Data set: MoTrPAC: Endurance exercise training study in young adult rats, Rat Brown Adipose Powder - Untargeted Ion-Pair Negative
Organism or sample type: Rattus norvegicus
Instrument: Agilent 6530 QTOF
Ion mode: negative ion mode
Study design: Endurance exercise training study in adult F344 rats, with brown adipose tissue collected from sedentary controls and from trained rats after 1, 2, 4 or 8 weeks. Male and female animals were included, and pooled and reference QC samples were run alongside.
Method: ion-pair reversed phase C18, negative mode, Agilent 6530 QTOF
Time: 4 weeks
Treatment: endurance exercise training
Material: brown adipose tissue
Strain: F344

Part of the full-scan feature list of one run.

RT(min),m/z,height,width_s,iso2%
3.66,291.989,4.7e3,36,-
3.66,385.009,3.2e3,9,-
3.69,414.127,7.8e3,14,-
3.69,337.063,4.7e3,12,-
3.69,371.000,3.6e3,13,-
3.69,147.050,3.6e3,12,-
3.69,168.028,2.9e3,8,-
3.71,351.016,3.0e3,13,-
3.71,500.081,2.2e3,11,-
3.72,366.999,5.2e3,17,-
3.74,115.921,6.2e3,8,-
3.74,201.981,6.0e3,7,-
3.74,346.012,5.8e3,12,-
3.74,100.933,3.1e3,8,-
3.74,478.100,2.3e3,8,-
3.76,215.961,9.8e3,6,-
3.76,349.019,7.3e3,11,-
3.76,132.923,7.0e3,8,-
3.76,99.926,5.1e3,7,-
3.76,102.056,4.7e3,11,-
3.76,227.960,4.4e3,6,-
3.79,516.047,2.3e3,11,-
3.81,515.046,3.6e3,11,-
3.82,353.028,5.4e3,13,-
3.82,522.062,2.7e3,7,-
3.86,436.108,4.8e3,7,-
3.86,467.037,2.6e3,7,-
3.87,535.154,4.0e3,6,-
3.87,349.076,2.9e3,8,-
3.87,385.008,2.3e3,7,-
3.89,443.036,3.6e3,8,39
3.89,117.929,3.4e3,23,-
3.89,425.063,2.4e3,6,-
3.96,234.976,9.4e3,27,-
3.96,134.895,2.5e3,20,-
3.96,412.932,2.4e3,8,-
3.96,476.965,2.4e3,21,-
3.97,1037.931,3.3e3,35,-
3.97,463.013,2.5e3,21,-
3.97,492.948,2.5e3,20,-
3.97,435.966,2.2e3,25,-
3.99,474.968,4.6e3,22,-
3.99,498.982,2.6e3,23,-
3.99,340.994,2.5e3,22,-
3.99,531.921,2.2e3,13,-
4.01,516.955,3.5e3,22,44
4.01,429.950,3.1e3,26,-
4.02,374.992,3.8e3,25,-
4.02,434.951,2.7e3,25,-
4.02,456.996,2.6e3,23,-
4.04,189.957,3.3e3,16,-
4.04,556.970,3.0e3,24,-
4.04,422.996,3.0e3,22,-
4.04,416.978,2.3e3,23,-
4.05,299.006,5.9e3,23,-
4.05,398.982,5.7e3,24,-
4.05,216.854,4.5e3,28,-
4.05,365.919,4.3e3,27,43
4.05,529.925,3.6e3,24,-
4.05,59.015,2.7e3,18,-
4.05,251.974,2.4e3,18,-
4.05,410.939,2.2e3,26,-
4.07,236.972,4.1e3,24,-
4.07,316.979,3.6e3,26,-
4.09,267.935,3.4e3,25,-
4.10,146.046,3.8e3,5,-
4.10,315.080,3.0e3,5,-
4.10,244.014,2.9e3,7,-
4.10,118.926,2.8e3,22,-
4.10,114.935,2.3e3,24,-
4.12,199.851,2.7e3,14,-
4.14,130.945,4.4e3,27,-
4.15,158.939,1.0e4,24,-
4.15,480.985,4.0e3,23,-
4.17,141.017,6.2e3,24,-
4.17,347.946,3.1e3,23,-
4.17,511.953,2.9e3,23,-
4.19,124.008,3.9e3,14,-
4.19,574.949,2.2e3,9,-
4.20,381.009,4.3e3,24,-
4.20,392.965,3.4e3,26,-
4.20,412.936,2.3e3,12,-
4.22,447.922,3.5e3,25,-
4.27,282.084,2.3e3,5,-
4.30,132.030,8.2e3,7,-
4.30,287.049,7.1e3,6,-
4.30,244.963,2.4e3,5,-
4.32,231.956,6.0e3,6,-
4.32,317.980,5.1e3,7,-
4.32,303.015,4.8e3,6,-
4.32,436.053,4.4e3,6,-
4.32,320.988,3.9e3,6,-
4.32,115.921,3.4e3,7,-
4.32,442.070,2.2e3,6,-
4.34,325.000,2.3e3,6,-
4.37,229.998,3.3e3,12,-
4.39,266.947,1.0e4,7,-
4.40,335.050,7.6e3,6,-
4.40,267.941,3.7e3,7,-
4.42,165.006,8.3e3,9,-
4.42,282.942,2.4e3,11,-
4.44,197.032,7.9e3,9,-
4.44,166.012,3.0e3,7,-
4.45,341.001,2.5e3,12,-
4.47,423.000,2.9e3,12,-
4.50,449.918,2.4e3,18,-
4.52,365.136,3.9e3,10,-
4.52,463.013,2.2e3,14,-
4.54,556.971,3.2e3,17,-
4.54,394.962,2.5e3,13,-
4.55,398.982,4.6e3,14,-
4.55,434.950,2.3e3,13,-
4.57,381.010,4.4e3,13,-
4.57,529.924,3.8e3,15,53
4.57,480.985,3.0e3,34,-
4.57,410.939,2.7e3,17,-
4.57,498.984,2.4e3,12,-
4.57,412.934,2.2e3,16,-
4.59,474.968,3.8e3,17,-
4.59,511.951,3.3e3,15,-
4.59,516.955,2.6e3,15,-
4.59,574.950,2.3e3,12,-
4.64,456.995,2.7e3,17,-
4.65,480.050,2.3e3,4,-
4.67,404.064,6.0e3,10,-
4.69,322.061,1.0e4,9,-
4.69,337.025,8.5e3,8,-
4.69,509.122,5.1e3,7,-
4.69,99.926,4.6e3,28,-
4.69,504.039,4.1e3,9,-
4.69,451.114,4.0e3,5,-
4.69,360.163,3.4e3,6,-
4.69,419.029,3.4e3,9,-
4.69,498.020,3.3e3,11,-
4.69,580.026,3.2e3,11,-
4.69,524.086,3.2e3,6,-
4.69,609.096,3.1e3,6,-
4.69,550.149,3.1e3,4,-
4.69,103.921,2.8e3,10,-
4.69,503.006,2.8e3,8,-
4.69,478.052,2.7e3,6,-
4.69,632.150,2.6e3,5,-
4.69,585.008,2.4e3,7,-
4.69,502.104,2.3e3,6,-
4.69,614.179,2.3e3,6,-
4.69,328.078,2.3e3,6,-
4.69,454.997,2.2e3,9,-
4.69,482.994,2.2e3,10,-
4.69,603.078,2.2e3,7,-
4.70,442.083,1.1e4,6,-
4.70,427.118,7.3e3,6,-
4.70,500.003,6.6e3,6,-
4.70,445.091,6.2e3,6,-
4.70,422.037,5.0e3,8,47
4.70,532.177,4.7e3,6,-
4.70,173.102,4.5e3,5,-
4.70,527.095,4.3e3,6,-
4.70,173.962,4.0e3,8,-
4.70,372.992,3.5e3,10,-
4.70,485.031,3.4e3,9,-
4.70,470.976,3.0e3,8,-
4.70,436.148,2.8e3,6,-
4.70,433.137,2.8e3,6,-
4.70,591.125,2.8e3,6,-
4.70,280.013,2.4e3,10,-
4.70,454.121,2.2e3,6,-
4.72,246.075,8.0e3,8,-
4.72,340.034,5.8e3,8,49
4.72,124.008,3.8e3,9,-
4.72,394.947,2.8e3,6,-
4.72,373.992,2.3e3,51,-
4.72,293.035,2.3e3,6,-
4.74,337.928,3.0e3,9,-
4.74,486.065,2.8e3,6,-
4.92,383.114,5.8e3,10,-
4.94,569.103,1.1e4,11,-
4.94,603.041,4.3e3,11,-
4.95,975.207,1.0e4,8,12
4.95,997.189,4.6e3,9,-
4.95,412.934,2.3e3,36,-
4.97,660.054,3.9e3,10,-
4.97,627.017,3.0e3,12,-
4.97,585.073,2.3e3,9,-
4.99,645.090,5.0e3,11,-
5.05,410.938,3.2e3,35,-
5.07,611.924,2.8e3,23,-
5.09,392.965,4.4e3,40,-
5.09,367.916,3.6e3,49,-
5.09,422.998,2.9e3,24,-
5.09,516.957,2.6e3,39,-
5.10,141.017,8.3e3,26,-
5.10,381.009,3.8e3,27,-
5.10,574.947,2.6e3,30,-
5.10,498.983,2.6e3,23,-
5.10,318.975,2.5e3,20,-
5.10,434.952,2.5e3,46,-
5.12,480.991,2.8e3,9,-
5.12,598.955,2.4e3,24,-
5.12,368.922,2.3e3,32,-
5.14,340.994,2.7e3,17,-
5.14,127.002,2.3e3,15,-
5.15,463.026,3.5e3,6,-
5.15,288.084,2.8e3,19,-
5.17,447.062,6.7e3,12,15
5.17,525.006,5.4e3,8,32
5.17,517.141,4.2e3,7,-
5.17,232.869,3.2e3,15,-
5.17,477.991,2.8e3,8,-
5.17,545.029,2.8e3,5,-
5.17,449.915,2.4e3,22,-
5.17,499.975,2.3e3,8,-
5.17,394.959,2.2e3,29,-
5.19,299.006,5.4e3,43,-
5.20,274.105,2.7e3,5,-
5.20,289.883,2.5e3,39,-
5.24,447.923,5.1e3,44,-
5.24,118.925,4.4e3,49,-
5.24,525.899,2.6e3,18,-
5.25,216.854,4.7e3,28,-
5.25,511.951,3.2e3,29,-
5.25,871.141,3.0e3,6,-
5.27,579.970,2.9e3,11,-
5.29,557.985,4.2e3,9,-
5.29,913.095,3.0e3,7,-
5.29,549.038,2.9e3,10,-
5.29,566.960,2.7e3,11,-
5.30,467.035,1.0e4,9,-
5.30,544.979,9.8e3,9,-
5.30,891.114,7.9e3,7,-
5.30,267.935,6.2e3,40,-
5.30,543.021,5.3e3,9,-
5.30,593.950,2.4e3,7,-
5.30,480.985,2.3e3,8,-
5.30,625.025,2.2e3,9,-
5.32,374.993,4.2e3,58,-
5.32,560.994,3.1e3,9,-
5.32,484.906,2.4e3,10,-
5.32,331.981,2.3e3,8,-
5.34,234.976,1.2e4,41,42
5.34,365.919,8.8e3,36,-
5.34,249.978,8.6e3,39,-
5.34,1155.978,8.0e3,3,-
5.34,983.001,7.6e3,3,-
5.34,347.946,5.4e3,40,-
5.34,316.979,4.2e3,46,-
5.34,429.949,4.2e3,39,-
5.34,251.974,3.5e3,43,-
5.34,504.935,2.9e3,41,-
5.34,462.925,2.6e3,35,-
5.34,416.979,2.3e3,24,-
5.34,497.982,2.2e3,19,-
5.35,455.995,3.0e3,36,-
5.35,415.979,2.5e3,30,-
5.35,531.922,2.3e3,35,-
5.35,431.942,2.2e3,24,-
5.37,189.957,5.0e3,38,-
5.37,529.925,4.3e3,41,-
5.37,779.120,3.1e3,5,-
5.37,388.979,2.6e3,5,-
5.39,415.063,7.1e3,5,-
5.39,432.984,6.4e3,5,-
5.39,667.127,2.6e3,4,-
5.39,472.977,2.3e3,5,-
5.40,681.208,3.4e3,8,-
5.40,207.967,2.2e3,20,-
5.42,250.973,3.7e3,10,-
5.42,448.916,2.5e3,12,-
5.44,293.048,6.3e3,7,-
5.44,195.051,5.9e3,7,-
5.44,247.964,5.6e3,9,-
5.44,323.980,4.9e3,5,-
5.44,293.018,4.4e3,9,-
5.44,326.987,4.2e3,6,-
5.44,369.036,3.0e3,8,-
5.44,283.929,2.5e3,10,-
5.44,329.966,2.4e3,9,-
5.44,332.976,2.4e3,10,-
5.44,384.000,2.2e3,5,-
5.45,241.012,1.0e4,5,-
5.45,353.066,3.3e3,6,-
5.45,483.029,3.3e3,5,-
5.45,399.031,3.2e3,4,-
5.47,340.937,2.6e3,5,-
5.50,680.197,3.4e3,6,-
5.50,429.953,2.8e3,9,-
5.52,841.247,1.0e4,12,-
5.52,544.147,3.3e3,4,-
5.54,843.257,3.5e3,8,-
5.54,272.054,2.7e3,4,-
5.54,159.941,2.5e3,40,-
5.54,483.966,2.2e3,5,-
5.55,385.971,6.9e3,6,-
5.55,461.986,4.2e3,5,-
5.55,437.044,3.6e3,6,-
5.55,412.954,3.5e3,5,-
5.55,541.118,2.8e3,5,-
5.55,410.957,2.7e3,5,-
5.55,443.888,2.7e3,7,-
5.55,561.931,2.6e3,6,-
5.55,549.974,2.5e3,7,-
5.55,470.984,2.5e3,5,-
5.55,462.924,2.4e3,9,-
5.55,407.956,2.3e3,7,-
5.55,423.935,2.2e3,6,-
5.57,388.979,1.1e4,6,56
5.57,645.052,1.0e4,4,-
5.57,431.029,8.0e3,6,-
5.57,371.007,7.7e3,6,-
5.57,874.042,6.0e3,4,-
5.57,403.981,6.0e3,6,-
5.57,859.078,5.6e3,4,-
5.57,386.979,5.5e3,6,-
5.57,1139.136,5.5e3,4,-
5.57,467.974,5.5e3,6,-
5.57,621.977,5.4e3,6,-
5.57,865.093,5.3e3,4,-
5.57,1133.120,4.9e3,4,-
5.57,603.002,4.8e3,4,67
5.57,668.990,4.6e3,5,-
5.57,422.932,4.6e3,28,-
5.57,453.010,4.6e3,7,-
5.57,1115.292,3.7e3,6,47
5.57,370.969,3.6e3,4,-
5.57,405.977,3.6e3,4,-
5.57,896.023,3.0e3,4,-
5.57,1170.066,2.9e3,4,-
5.57,543.959,2.9e3,6,-
5.57,651.069,2.7e3,5,-
5.57,1155.101,2.5e3,4,-
5.57,481.959,2.4e3,6,-
5.57,877.049,2.3e3,4,-
5.59,473.002,6.6e3,4,-
5.59,232.976,4.3e3,25,-
5.59,355.961,3.2e3,4,-
5.59,442.073,2.6e3,5,-
5.59,560.178,2.6e3,8,-
5.59,363.921,2.2e3,36,-
5.60,465.065,6.6e3,6,-
5.60,433.177,3.6e3,4,-
5.60,214.988,2.8e3,3,-
5.60,362.292,2.6e3,5,-
5.60,363.917,2.6e3,13,-
5.60,392.969,2.3e3,9,-
5.62,517.976,8.9e3,6,-
5.62,469.036,5.2e3,4,-
5.62,146.046,3.6e3,12,-
5.62,502.972,3.0e3,6,-
5.62,485.031,2.7e3,5,-
5.63,363.973,8.5e3,11,-
5.63,202.929,3.5e3,7,-
5.63,521.951,3.5e3,7,-
5.63,288.950,3.4e3,7,-
5.63,327.057,2.7e3,10,-
5.63,345.960,2.5e3,6,-
5.65,417.948,1.2e4,6,-
5.65,449.974,1.1e4,6,-
5.65,303.952,9.3e3,8,-
5.65,595.938,7.2e3,5,-
5.65,399.940,6.3e3,7,-
5.65,499.955,4.6e3,4,-
5.65,481.944,4.4e3,4,-
5.65,342.924,4.3e3,4,-
5.65,402.947,3.6e3,5,-
5.65,317.969,3.6e3,12,-
5.65,239.035,3.4e3,6,-
5.65,181.012,3.2e3,9,-
5.65,433.963,3.1e3,4,-
5.65,85.030,2.7e3,7,-
5.65,518.886,2.3e3,6,-
5.65,677.939,2.3e3,6,-
5.65,304.960,2.2e3,9,-
5.67,132.924,9.2e3,14,-
5.67,369.008,6.8e3,6,-
5.67,308.988,4.9e3,5,-
5.67,384.973,4.6e3,6,-
5.67,175.024,4.5e3,7,-
5.67,365.036,4.3e3,6,-
5.67,189.004,3.6e3,6,-
5.67,324.094,3.3e3,6,-
5.67,575.938,3.3e3,12,-
5.67,191.019,3.3e3,6,-
5.67,330.998,3.2e3,11,-
5.67,251.017,2.9e3,5,-
5.67,352.980,2.9e3,10,-
5.67,270.977,2.7e3,11,-
5.67,466.976,2.7e3,8,-
5.67,370.954,2.5e3,5,-
5.67,290.946,2.4e3,13,-
5.67,580.972,2.2e3,4,-
5.68,99.009,1.2e4,7,-
5.68,496.025,1.0e4,7,52
5.68,145.014,5.1e3,8,-
5.68,111.009,5.0e3,8,-
5.68,57.036,3.9e3,7,-
5.68,451.009,3.1e3,9,-
5.68,447.964,2.9e3,5,-
5.68,413.002,2.7e3,11,-
5.70,366.015,1.0e4,5,-
5.70,689.018,6.3e3,6,24
5.70,525.045,5.6e3,7,-
